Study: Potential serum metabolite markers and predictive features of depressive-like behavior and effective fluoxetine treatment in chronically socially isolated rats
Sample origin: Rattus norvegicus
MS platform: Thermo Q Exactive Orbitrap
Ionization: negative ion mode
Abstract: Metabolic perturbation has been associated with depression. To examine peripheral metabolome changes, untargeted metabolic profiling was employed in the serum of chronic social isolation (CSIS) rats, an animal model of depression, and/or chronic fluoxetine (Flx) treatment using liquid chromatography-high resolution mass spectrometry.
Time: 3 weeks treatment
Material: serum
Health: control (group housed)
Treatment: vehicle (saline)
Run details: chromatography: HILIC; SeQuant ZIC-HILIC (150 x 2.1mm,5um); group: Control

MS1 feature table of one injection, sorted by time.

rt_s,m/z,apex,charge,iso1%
736,189.014,2.3e5,-,-
736,147.031,1.7e5,-,-
736,203.960,1.2e5,-,-
736,159.031,2.1e4,-,-
736,102.021,2.0e4,-,-
736,191.057,1.9e4,-,-
736,114.029,1.7e4,-,-
736,324.093,1.7e4,-,-
736,160.062,1.5e4,-,-
736,83.014,1.3e4,-,-
739,247.093,2.1e5,-,-
739,88.041,1.5e5,-,-
739,66.010,7.8e4,-,-
739,205.029,6.7e4,-,-
739,176.057,6.1e4,-,-
739,176.021,5.9e4,-,-
739,250.093,4.1e4,-,-
739,269.076,3.9e4,-,-
739,92.048,3.6e4,-,-
739,135.972,3.1e4,-,-
739,154.013,2.7e4,-,-
742,149.995,4.6e5,-,-
742,89.022,3.2e5,-,-
742,132.869,2.3e5,-,-
742,86.000,2.1e5,-,-
742,200.018,1.8e5,-,-
742,387.114,1.3e5,-,-
742,222.000,1.3e5,-,-
742,128.961,1.2e5,-,-
742,219.099,5.2e4,-,-
742,115.005,4.7e4,-,-
742,227.011,4.6e4,-,-
742,203.018,2.7e4,-,-
742,141.020,2.0e4,-,-
742,357.974,1.4e4,-,-
742,77.015,1.4e4,-,-
742,153.032,1.3e4,-,-
742,244.044,1.2e4,-,-
742,113.020,1.2e4,-,-
742,144.924,1.1e4,-,-
746,172.959,4.0e4,-,-
746,452.923,2.5e4,-,-
746,98.950,2.2e4,-,-
746,180.879,1.4e4,-,-
746,253.057,1.2e4,-,-
746,118.006,9.8e3,-,-
749,269.088,2.5e5,1,14
749,162.078,2.1e5,-,-
749,155.875,1.5e5,-,-
749,73.971,1.3e5,-,-
749,129.977,9.8e4,-,-
749,157.873,7.2e4,-,-
749,89.034,5.5e4,-,-
749,308.098,4.3e4,-,-
749,251.077,3.6e4,-,-
749,375.102,2.7e4,-,-
749,267.072,1.9e4,-,-
749,238.950,1.3e4,-,-
749,121.042,1.1e4,-,-
749,428.962,1.1e4,-,-
749,394.890,1.1e4,-,-
752,201.039,3.6e5,1,6
752,174.003,2.6e5,-,-
752,134.866,2.2e5,-,-
752,307.114,2.0e5,1,10
752,227.104,1.7e5,1,10
752,136.864,1.0e5,-,-
752,146.984,5.0e4,-,-
752,858.458,4.6e4,-,-
752,281.108,4.3e4,-,-
752,138.032,3.2e4,-,-
752,247.044,3.1e4,-,-
752,150.999,3.0e4,-,-
752,300.193,2.9e4,-,-
752,360.974,2.4e4,-,-
752,378.241,1.9e4,-,-
752,119.026,1.1e4,-,-
752,112.017,1.1e4,-,-
752,94.926,1.0e4,-,-
752,123.010,1.0e4,-,-
752,118.017,8.7e3,-,-
752,142.983,8.0e3,-,-
756,400.112,4.6e4,-,-
756,277.054,1.3e4,-,-
759,128.037,5.6e5,1,5
759,225.050,4.2e5,-,-
759,89.022,3.6e5,-,-
759,141.068,1.7e5,-,-
759,183.005,2.3e4,-,-
759,134.001,1.8e4,-,-
759,159.078,1.7e4,-,-
759,404.119,1.3e4,-,-
762,91.029,2.9e5,-,-
762,116.037,5.3e4,-,-
762,89.034,5.2e4,-,-
762,400.145,4.4e4,-,-
762,429.124,3.8e4,-,-
762,171.948,2.2e4,-,-
762,378.050,2.2e4,-,-
762,139.005,1.4e4,-,-
762,127.005,1.1e4,-,-
766,175.087,3.9e5,-,-
766,133.015,3.1e5,-,-
766,157.063,2.9e5,-,-
766,147.031,2.9e5,-,-
766,132.081,2.7e5,-,-
766,237.084,2.3e5,-,-
766,210.066,2.2e5,-,-
766,175.073,2.0e5,-,-
766,220.094,1.7e5,-,-
766,320.018,1.2e5,-,-
766,149.046,1.2e5,-,-
766,264.120,1.1e5,-,-
766,310.063,1.0e5,-,-
766,114.057,9.0e4,-,-
766,439.153,8.8e4,-,-
766,221.013,8.7e4,-,-
766,232.047,8.2e4,-,-
766,286.102,6.8e4,-,-
766,212.063,6.7e4,-,-
766,187.043,4.2e4,-,-
766,361.022,4.2e4,-,-
766,233.078,4.1e4,-,-
766,259.066,4.0e4,-,-
766,144.031,3.7e4,-,-
766,234.044,3.2e4,-,-
766,243.968,2.8e4,-,-
766,148.992,2.6e4,-,-
766,507.141,2.0e4,-,-
766,130.063,2.0e4,-,-
766,166.015,1.8e4,-,-
766,541.333,1.4e4,-,-
766,568.362,1.2e4,-,-
766,325.184,9.3e3,-,-
769,152.003,4.1e4,-,-
769,226.084,2.9e4,-,-
769,284.125,2.7e4,-,-
769,288.056,1.1e4,-,-
769,802.561,1.0e4,-,-
769,299.919,9.4e3,-,-
769,163.062,8.4e3,-,-
772,86.000,2.0e5,-,-
772,286.060,1.8e5,-,-
772,246.109,1.0e5,-,-
772,171.042,3.1e4,-,-
772,218.964,2.0e4,-,-
772,293.099,1.4e4,-,-
772,178.045,1.1e4,-,-
772,110.001,1.0e4,-,-
775,132.869,4.2e5,-,-
775,269.088,2.5e5,-,-
775,632.205,3.4e4,-,-
775,832.875,3.3e4,2,88
775,158.016,1.8e4,-,-
775,384.935,1.4e4,-,-
775,154.997,8.2e3,-,-
775,146.037,8.0e3,-,-
779,268.086,1.8e5,-,-
779,155.047,2.7e4,-,-
779,173.058,2.3e4,-,-
779,209.056,1.1e4,-,-
782,401.215,4.9e5,1,16
782,303.131,2.9e5,-,-
782,296.086,2.8e5,-,-
782,104.036,2.4e5,-,-
782,282.036,9.8e4,-,-
782,549.167,9.0e4,-,-
782,178.073,6.1e4,-,-
782,256.094,5.7e4,-,-
782,266.088,4.3e4,-,-
782,73.030,3.1e4,-,-
782,423.197,2.8e4,-,-
782,529.754,2.0e4,2,59
782,94.005,1.4e4,-,-
782,166.052,1.1e4,-,-
782,250.018,1.1e4,-,-
782,319.228,1.1e4,-,-
782,259.093,1.0e4,-,-
785,75.009,4.6e5,-,-
785,233.078,4.4e5,1,7
785,364.074,6.6e4,-,-
785,220.008,4.3e4,-,-
785,135.972,3.0e4,-,-
785,432.061,2.7e4,-,-
785,280.028,2.3e4,-,-
785,117.930,1.6e4,-,-
785,99.927,1.4e4,-,-
785,354.046,1.4e4,-,-
785,72.009,1.1e4,-,-
789,89.009,1.6e4,-,-
789,115.922,1.5e4,-,-
789,230.997,1.2e4,-,-
789,77.015,1.1e4,-,-
789,121.072,8.8e3,-,-
792,101.025,5.6e5,-,-
792,132.869,4.3e5,-,-
792,131.047,1.0e5,-,-
792,129.977,7.7e4,-,-
792,146.984,5.4e4,-,-
792,236.078,3.6e4,-,-
